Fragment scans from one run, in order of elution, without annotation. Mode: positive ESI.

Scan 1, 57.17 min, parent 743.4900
227.179 6
325.333 77
326.307 100
327.284 61
602.587 6

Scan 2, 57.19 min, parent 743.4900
227.164 4
325.309 68
326.316 100
327.291 56
602.571 4

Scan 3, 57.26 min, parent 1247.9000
571.457 15
585.722 13
719.544 25
805.703 68
806.572 61
819.857 22
941.612 10
953.483 12
954.542 11
969.706 46
970.694 47
1190.985 13
1191.893 37
1192.738 60
1203.952 100
1204.990 57
1205.888 15
1216.781 10

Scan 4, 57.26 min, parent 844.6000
163.113 13
184.075 19
191.144 6
219.176 100
223.134 18
279.198 7
311.297 9
352.152 18
380.185 10
408.216 32
458.196 14
514.259 32
564.239 6
570.322 34
620.302 23
676.364 24
732.428 30
788.489 15

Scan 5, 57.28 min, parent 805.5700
152.008 26
219.176 20
241.158 20
370.177 100
588.346 81

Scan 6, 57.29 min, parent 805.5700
219.129 8
220.141 11
221.117 7
241.106 8
370.121 51
588.371 100
788.561 5

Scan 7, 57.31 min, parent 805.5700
219.117 13
220.119 15
221.134 9
241.090 8
370.157 54
588.344 100
788.547 9

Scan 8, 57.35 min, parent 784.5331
125.910 5
145.133 5
184.074 100
201.216 5
219.176 25
220.178 18
260.167 8
261.168 10
284.071 5
324.095 5
336.109 5
346.365 5
371.322 5
398.355 5
406.463 6
442.704 6
672.391 9
728.163 5

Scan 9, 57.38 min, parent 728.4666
227.116 10
339.287 28
364.281 25
390.359 100
427.366 10
435.321 8
441.433 11
464.283 11
469.505 8
510.497 10
587.761 12
651.404 17
671.717 9
672.453 17
693.631 35
700.685 13
710.459 50
711.617 86

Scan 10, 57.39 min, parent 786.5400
184.040 100
311.217 5
350.272 8
567.456 7
568.381 23
601.588 6
645.735 8
730.372 13
731.337 7
751.407 8
768.591 9
769.551 20

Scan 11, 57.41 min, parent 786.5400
184.024 100
184.986 4
255.256 5
283.314 5
310.320 4
350.225 18
438.328 5
565.367 4
567.424 7
568.445 29
569.489 4
645.675 8
730.605 17
750.856 6
751.868 11
768.515 17
769.510 21

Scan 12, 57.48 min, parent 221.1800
204.156 100
205.214 32

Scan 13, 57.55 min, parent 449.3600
141.095 95
142.117 73
143.141 20
149.102 6
150.117 5
289.213 35
290.132 86
291.188 100
307.180 9
308.208 31
309.316 44
377.450 10
431.433 30
433.184 5

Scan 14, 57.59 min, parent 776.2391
223.075 4
281.000 24
297.073 8
341.011 7
355.014 24
371.064 34
389.096 5
390.275 14
392.308 4
429.041 30
445.111 36
503.083 77
519.224 16
741.117 100
757.861 5
758.729 9

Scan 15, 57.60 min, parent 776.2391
223.041 4
281.039 22
297.072 6
341.035 7
355.066 22
371.127 36
389.174 6
390.394 10
392.452 4
429.108 33
445.175 36
503.173 67
519.249 19
725.073 5
739.663 5
741.147 100
757.699 5
758.604 7

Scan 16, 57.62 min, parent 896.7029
275.164 22
283.276 10
311.315 7
325.119 15
460.424 8
475.346 9
544.708 7
588.464 6
612.792 8
646.630 10
666.022 11
678.490 100
723.071 10
784.673 12
840.679 14
846.636 8
879.044 19
879.853 16

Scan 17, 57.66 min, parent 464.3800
142.136 6
183.040 9
200.175 12
264.919 8
282.314 47
338.296 7
350.402 21
364.449 13
404.430 8
408.381 27
410.400 21
418.668 7
419.454 14
422.434 5
428.493 10
436.373 17
446.471 100
447.316 37

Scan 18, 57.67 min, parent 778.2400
281.079 16
283.076 17
357.158 15
371.054 21
373.227 20
390.317 25
392.417 18
429.245 14
431.258 25
447.154 25
503.169 19
504.167 18
505.197 49
521.260 18
637.660 25
742.636 44
743.298 100
760.667 14

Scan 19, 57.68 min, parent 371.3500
116.969 14
195.038 100
268.952 8
310.999 9
329.010 11

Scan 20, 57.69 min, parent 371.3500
129.082 24
147.124 21
195.032 25
241.184 22
259.210 85
268.904 4
295.034 11
299.328 20
311.145 11
329.035 100
330.013 9
353.314 71
354.218 7
355.121 47

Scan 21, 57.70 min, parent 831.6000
101.944 5
149.097 15
172.147 6
184.075 44
187.855 7
219.176 100
220.179 36
334.178 14
335.181 7
340.253 6
394.200 34
395.202 28
424.242 5
466.380 7
515.355 6
719.848 6
785.596 6

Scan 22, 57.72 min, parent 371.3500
111.051 4
129.024 23
147.059 22
195.030 29
203.063 4
241.172 19
259.154 78
294.974 12
299.350 17
311.093 9
315.161 5
329.003 100
330.010 8
353.263 69
354.200 6
355.157 44

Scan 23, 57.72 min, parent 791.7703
106.057 7
111.083 6
111.092 5
127.885 7
155.004 6
175.993 7
180.874 8
184.075 100
185.079 15
186.079 11
189.174 6
215.253 7
273.110 7
378.174 7
452.698 6
650.532 16
783.941 7

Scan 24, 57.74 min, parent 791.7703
184.105 15
185.081 5
219.251 5
264.300 6
602.546 9
605.735 5
606.696 22
630.682 8
649.862 9
650.671 100
651.684 22
661.628 5
663.841 7
735.363 7
747.640 7
761.585 6
773.789 13
774.730 22

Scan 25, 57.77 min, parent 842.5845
184.167 37
235.031 16
311.360 25
491.687 17
529.312 17
561.485 17
579.297 17
595.414 20
622.520 17
771.686 19
777.150 17
784.764 26
786.828 19
805.906 21
806.719 26
807.891 36
824.412 100
825.508 83

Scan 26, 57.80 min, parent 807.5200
152.008 11
184.075 3
219.176 7
220.180 2
241.158 7
242.162 2
370.177 31
371.180 9
588.346 17
589.349 12
807.518 100

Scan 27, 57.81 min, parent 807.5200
241.150 8
370.223 56
371.221 12
588.417 100
589.399 40

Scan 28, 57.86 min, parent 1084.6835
500.300 20
654.499 12
657.349 14
732.543 20
743.715 11
767.637 27
773.572 12
810.167 11
822.733 13
956.937 13
965.818 12
1011.642 57
1028.770 44
1049.744 17
1066.994 70
1067.880 100
1068.500 19
1075.526 33

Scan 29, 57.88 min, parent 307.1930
71.096 10
85.113 17
141.105 21
143.122 5
149.035 100
167.051 27
289.178 21

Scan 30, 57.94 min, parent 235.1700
151.186 5
179.073 100
193.033 71
217.186 23

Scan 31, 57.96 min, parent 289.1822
132.042 87
229.178 97
233.206 100
240.906 85
261.957 97
276.019 92

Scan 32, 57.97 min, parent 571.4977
272.956 7
403.108 14
458.173 6
459.170 100
515.234 17

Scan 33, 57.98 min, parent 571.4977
290.240 5
459.165 11
514.285 8
515.254 100
553.532 13
554.468 5

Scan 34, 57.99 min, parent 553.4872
409.409 12
463.453 13
481.456 100
482.082 5
535.492 41

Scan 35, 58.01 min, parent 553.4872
409.374 10
463.468 12
481.451 100
535.483 40

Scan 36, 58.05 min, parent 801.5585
203.142 6
219.165 100
728.474 9
783.951 11
784.583 20

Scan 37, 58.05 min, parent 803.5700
219.176 100
220.179 76
221.182 16

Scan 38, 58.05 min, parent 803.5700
203.134 6
204.148 4
219.136 100
220.115 74
221.126 18
562.203 4
729.412 4
730.476 12
785.921 14
786.557 40

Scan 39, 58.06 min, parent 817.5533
179.059 5
203.090 7
219.173 100
576.293 10
632.302 11
687.775 5
688.430 22
744.291 57

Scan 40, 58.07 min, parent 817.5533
179.104 5
203.097 6
219.174 100
576.297 9
632.349 13
687.812 4
688.453 24
743.605 10
744.491 55

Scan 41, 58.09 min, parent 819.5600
163.113 6
179.108 9
184.075 31
219.176 100
220.179 86
221.182 17
283.265 5
311.296 6

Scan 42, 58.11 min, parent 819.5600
179.020 5
203.128 7
204.124 5
219.130 100
220.162 73
221.122 19
577.276 9
578.300 8
632.342 5
633.421 11
634.382 8
688.871 11
689.554 15
690.388 33
744.292 6
745.574 36
746.479 90

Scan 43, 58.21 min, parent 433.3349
99.125 14
127.103 60
141.093 72
149.001 31
275.115 96
289.147 100
293.273 29
307.197 33
321.023 10
349.389 4
377.107 39
415.418 41
416.373 8

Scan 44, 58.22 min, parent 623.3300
117.011 48
147.022 7
165.032 9
215.085 7
323.180 11
331.089 9
353.190 22
361.099 39
371.201 10
387.152 19
417.162 100
433.157 8
434.161 14
511.196 4

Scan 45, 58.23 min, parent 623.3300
361.114 16
417.184 100
566.345 5
567.335 10

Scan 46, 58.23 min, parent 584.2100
237.081 100
238.082 31
239.078 54
311.101 5
313.098 6

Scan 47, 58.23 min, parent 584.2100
237.064 16
238.088 7
239.069 11
535.158 100

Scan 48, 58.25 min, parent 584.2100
237.045 20
238.052 7
239.050 12
373.094 4
534.309 9
535.180 100

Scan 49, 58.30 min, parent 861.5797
219.078 9
552.349 57
620.256 28
676.250 21
770.528 100
788.368 5
798.464 12
844.539 8

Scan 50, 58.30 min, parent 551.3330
268.265 6
282.281 11
296.297 8
299.308 6
310.313 6
313.323 5
383.143 31
439.206 100
495.270 29

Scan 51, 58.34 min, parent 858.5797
116.968 7
184.075 100
185.078 6
195.037 20
219.175 8
283.263 5
311.296 18
312.302 5
422.258 5
576.029 33
620.020 6

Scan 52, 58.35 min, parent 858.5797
311.290 29
583.508 26
603.491 23
620.193 59
639.627 16
652.447 16
704.343 23
743.402 19
774.128 19
795.814 21
798.822 19
799.684 29
801.776 29
802.563 98
823.745 48
839.963 41
840.708 100
841.689 61

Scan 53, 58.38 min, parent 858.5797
184.050 28
195.040 17
283.143 25
311.374 26
598.466 16
620.136 33
673.555 28
746.389 17
747.644 18
774.257 17
799.604 22
801.491 21
802.372 67
823.076 30
823.690 29
839.908 17
840.982 100
841.775 28

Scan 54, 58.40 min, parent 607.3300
241.025 10
242.059 6
271.172 8
272.172 14
273.181 9
279.088 24
280.094 23
281.082 8
297.121 9
298.096 10
335.176 19
336.161 32
337.181 24
493.222 6
494.236 17
495.255 20
550.321 26
551.317 100

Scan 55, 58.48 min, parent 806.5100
152.008 6
184.075 31
219.176 5
241.158 5
370.177 22
588.346 16
806.514 100

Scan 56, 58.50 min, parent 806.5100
183.975 10
241.166 7
370.117 52
588.349 100
589.368 9

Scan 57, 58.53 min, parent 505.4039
179.231 6
235.274 10
237.260 5
240.224 6
294.283 5
295.340 6
307.325 5
309.236 7
415.509 5
417.141 10
435.215 7
447.343 7
449.281 5
469.233 7
487.455 100
488.383 51

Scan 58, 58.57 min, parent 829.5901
184.012 10
203.164 6
219.104 100
311.286 7
353.177 5
403.241 8
421.291 6
490.328 5
611.448 4
623.426 24
640.382 8
688.696 5
728.412 5
773.658 8
783.612 6
810.683 6
811.791 18
812.726 12

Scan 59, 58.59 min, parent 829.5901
184.044 10
203.255 7
219.154 100
403.232 6
421.327 6
477.350 5
559.536 6
623.326 21
794.670 5
811.681 14
812.730 6

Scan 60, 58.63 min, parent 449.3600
86.116 15
99.130 24
100.114 11
141.133 69
142.112 58
143.099 15
149.018 8
150.099 8
289.111 43
290.195 76
291.149 100
307.220 8
308.225 23
309.183 28
393.201 6
430.437 7
431.419 32
432.697 5

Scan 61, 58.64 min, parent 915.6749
331.137 8
369.230 24
453.517 5
469.363 100
491.400 5
621.651 11
639.392 5
653.408 4
709.521 12
830.612 12
857.868 7
859.546 37
897.657 14
906.387 5

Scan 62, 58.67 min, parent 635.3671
161.013 4
225.005 11
243.071 7
253.047 13
281.069 3
337.166 9
365.228 3
429.200 63
579.297 13
617.547 3
635.376 100

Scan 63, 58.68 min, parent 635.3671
161.112 5
225.071 18
243.116 11
253.100 22
281.129 4
337.206 18
365.257 5
429.236 100
579.367 22

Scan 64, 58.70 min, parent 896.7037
275.195 21
552.282 25
553.725 23
609.791 31
618.465 22
626.398 22
636.841 30
678.449 44
690.687 23
755.323 25
778.551 34
812.704 23
836.784 21
840.377 100
861.434 22
878.376 34
879.150 62
879.815 30

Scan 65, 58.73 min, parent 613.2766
239.217 42
340.016 24
500.428 6
555.383 9
556.407 55
557.440 48
595.417 18
596.275 100

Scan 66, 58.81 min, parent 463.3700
141.122 23
142.112 23
155.070 19
289.129 12
290.203 30
291.247 28
295.118 13
304.139 17
305.173 31
308.315 16
309.247 17
322.233 13
323.241 21
333.152 15
351.189 44
391.415 12
445.461 100
446.343 17

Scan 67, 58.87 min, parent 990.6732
205.123 7
219.176 37
323.150 7
471.205 100
527.267 48
563.231 25
583.331 62
619.304 8
637.271 5
639.392 16
675.361 8
695.459 19
731.424 10

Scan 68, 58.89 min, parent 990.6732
471.214 27
527.257 15
563.228 5
583.373 24
637.172 100
675.420 6
693.212 78
731.507 5
748.699 10
749.374 30
805.288 7

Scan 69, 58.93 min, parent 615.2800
239.245 14
342.040 4
405.097 9
559.456 4
569.503 9
570.330 100
571.053 4
597.505 18
598.354 56

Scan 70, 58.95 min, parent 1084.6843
321.328 6
409.176 8
422.344 9
427.245 14
635.555 6
647.621 6
668.398 7
698.121 6
845.584 8
916.359 6
951.671 11
971.976 6
972.656 9
1011.784 31
1028.478 55
1048.533 6
1051.875 10
1067.641 100

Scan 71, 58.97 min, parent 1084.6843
446.389 7
460.245 5
583.713 6
667.581 9
670.636 5
706.682 8
784.670 8
853.755 6
916.440 5
955.537 8
1011.711 32
1024.458 8
1027.535 8
1028.845 46
1048.974 21
1065.764 29
1067.671 100
1068.743 24

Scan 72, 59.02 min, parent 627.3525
265.195 10
269.215 7
321.353 10
339.344 11
341.295 100
342.352 12
343.270 5
345.243 20
515.379 6
553.591 5
571.369 26
608.609 5
609.556 18
610.596 22

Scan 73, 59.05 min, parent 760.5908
183.988 100
314.369 5

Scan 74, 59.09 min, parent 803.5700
184.075 9
219.176 100
220.179 72
221.182 19

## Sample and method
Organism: Mus musculus
Instrument: LTQ Orbitrap Velos
Preparation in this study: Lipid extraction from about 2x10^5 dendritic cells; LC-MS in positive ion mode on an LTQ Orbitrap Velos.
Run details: treatment: West Nile virus wild type (WNV-NY); time: 24 h; method: lipidomics, positive mode, LTQ Orbitrap Velos; material: dendritic cells
Data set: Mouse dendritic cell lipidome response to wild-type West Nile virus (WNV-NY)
